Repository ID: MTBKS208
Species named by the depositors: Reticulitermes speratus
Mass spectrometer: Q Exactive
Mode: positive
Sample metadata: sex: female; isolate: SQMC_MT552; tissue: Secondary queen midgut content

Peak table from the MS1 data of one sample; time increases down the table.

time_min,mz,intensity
29.03,687.202,3.0e4
29.03,254.881,2.8e4
29.03,640.385,2.6e4
29.03,388.342,2.2e4
29.05,330.977,4.4e4
29.05,433.214,2.7e4
29.05,682.505,2.4e4
29.05,315.141,2.2e4
29.05,655.434,2.1e4
29.07,458.421,5.6e4
29.07,378.978,3.2e4
29.07,671.408,3.0e4
29.07,264.961,2.7e4
29.07,425.914,2.5e4
29.10,651.482,4.6e4
29.10,423.777,3.9e4
29.10,616.478,3.9e4
29.10,245.175,3.2e4
29.13,249.185,2.5e4
29.16,466.141,7.5e4
29.16,429.089,4.6e4
29.16,239.143,2.2e4
29.16,702.536,2.2e4
29.19,650.478,1.1e5
29.19,469.329,5.6e4
29.19,357.384,3.1e4
29.22,304.896,1.1e5
29.22,485.303,8.3e4
29.22,400.415,3.5e4
29.22,379.098,3.5e4
29.22,425.363,3.0e4
29.25,339.131,4.0e4
29.29,383.400,5.6e4
29.29,512.331,2.6e4
29.32,348.922,2.7e4
29.32,382.839,2.5e4
29.32,239.008,2.2e4
29.34,366.866,4.1e4
29.34,371.979,2.2e4
29.34,247.105,2.1e4
